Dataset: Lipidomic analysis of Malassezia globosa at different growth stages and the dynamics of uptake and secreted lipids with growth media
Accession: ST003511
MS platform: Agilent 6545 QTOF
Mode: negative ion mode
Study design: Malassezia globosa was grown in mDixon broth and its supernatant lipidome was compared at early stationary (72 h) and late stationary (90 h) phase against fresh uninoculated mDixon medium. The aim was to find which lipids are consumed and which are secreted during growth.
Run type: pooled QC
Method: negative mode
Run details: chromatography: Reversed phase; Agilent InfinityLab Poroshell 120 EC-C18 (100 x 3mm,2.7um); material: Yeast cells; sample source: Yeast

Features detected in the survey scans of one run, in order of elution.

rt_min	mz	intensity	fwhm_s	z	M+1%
0.14	134.008	1.3e3	6	-	-
0.21	177.017	1.6e3	2	-	-
0.25	153.015	1.1e3	6	-	-
0.33	174.956	1.1e3	5	-	-
0.35	177.017	1.4e3	2	-	-
0.42	160.008	1.3e3	2	-	-
0.44	130.017	1.9e3	4	-	-
0.48	138.860	1.1e3	3	-	-
0.49	220.027	1.1e3	5	-	-
0.57	174.828	1.1e3	7	-	-
0.60	219.031	1.1e3	3	-	-
0.64	163.908	1.3e3	2	-	-
0.66	119.025	1.2e3	3	-	-
0.66	1486.832	1.2e3	4	-	-
0.66	132.924	1.0e3	2	-	-
0.67	1441.803	2.3e3	4	1	86
0.67	1145.619	1.4e3	4	1	72
0.67	182.988	1.3e3	7	-	-
0.67	218.932	1.2e3	4	-	-
0.67	1189.644	1.2e3	4	1	64
0.67	1101.593	1.2e3	4	-	-
0.67	643.322	1.1e3	2	-	-
0.67	180.973	1.1e3	5	-	-
0.67	216.935	1.0e3	5	-	-
0.67	1045.566	3.4e3	4	1	57
0.67	1057.567	1.2e3	3	-	-
0.67	1529.855	1.1e3	3	1	77
0.67	729.865	1.1e3	3	-	-
0.68	695.897	2.1e3	3	1	65
0.68	1485.831	1.7e3	3	-	-
0.68	648.856	1.5e3	3	-	-
0.68	608.931	1.5e3	3	-	-
0.68	181.072	1.4e3	3	-	-
0.68	1487.836	1.1e3	4	-	-
0.68	1397.777	3.2e3	4	1	78
0.68	694.897	2.9e3	3	-	-
0.68	708.912	2.7e3	3	1	49
0.68	1001.540	2.5e3	3	1	52
0.68	325.185	2.2e3	5	-	-
0.68	622.946	1.7e3	3	-	-
0.68	662.870	1.7e3	3	1	37
0.68	728.864	1.4e3	4	-	-
0.68	1293.692	1.3e3	3	1	53
0.68	1249.665	1.3e3	3	1	57
0.68	1205.640	1.3e3	3	1	49
0.68	620.914	1.2e3	4	-	-
0.68	895.476	1.1e3	3	-	-
0.68	913.486	1.1e3	3	-	-
0.68	1277.695	1.1e3	4	-	-
0.68	622.856	1.0e3	2	-	-
0.69	719.373	2.3e3	4	1	30
0.69	763.398	2.2e3	3	1	44
0.69	634.929	2.1e3	3	1	38
0.69	155.874	2.0e3	4	-	-
0.69	675.346	2.0e3	3	1	39
0.69	807.426	2.0e3	4	1	46
0.69	334.938	1.9e3	3	-	-
0.69	648.946	1.6e3	3	1	37
0.69	957.513	1.5e3	2	1	52
0.69	168.963	1.3e3	3	-	-
0.69	631.320	1.1e3	5	1	51
0.70	682.913	2.5e3	3	1	40
0.70	668.897	2.4e3	3	1	53
0.70	742.878	1.9e3	2	1	43
0.70	768.879	1.7e3	4	1	51
0.70	680.881	1.4e3	3	1	51
0.70	487.307	1.3e3	5	-	-
0.70	288.988	3.2e3	3	-	-
0.70	274.971	2.6e3	3	-	-
0.70	754.862	2.0e3	3	1	40
0.70	157.871	1.8e3	4	-	-
0.70	113.025	1.6e3	4	-	-
0.70	851.452	1.4e3	4	-	-
0.71	339.201	1.7e3	4	-	-
0.71	107.025	1.5e3	7	-	-
0.71	200.989	1.2e3	3	-	-
0.71	157.012	1.1e3	3	-	-
0.71	215.005	2.9e3	3	-	-
0.71	311.169	1.9e3	8	-	-
0.71	199.023	1.2e3	3	-	-
0.71	211.054	1.2e3	2	-	-
0.71	260.956	1.1e3	6	-	-
0.72	182.979	2.5e3	3	-	-
0.72	184.043	1.2e3	3	-	-
0.72	258.065	1.1e3	2	-	-
0.72	144.035	3.1e3	2	-	-
0.72	116.040	3.1e3	2	-	-
0.72	404.141	1.9e3	1	-	-
0.72	314.042	1.4e3	2	-	-
0.72	276.051	1.4e3	3	-	-
0.72	345.099	1.4e3	1	-	-
0.72	132.996	1.1e3	3	-	-
0.72	186.082	1.0e3	2	-	-
0.73	187.079	2.9e3	2	-	-
0.73	259.100	2.2e3	2	-	-
0.73	230.072	2.1e3	2	-	-
0.73	230.108	1.9e3	1	-	-
0.73	188.042	1.9e3	2	-	-
0.73	292.088	1.8e3	2	-	-
0.73	247.064	1.5e3	3	-	-
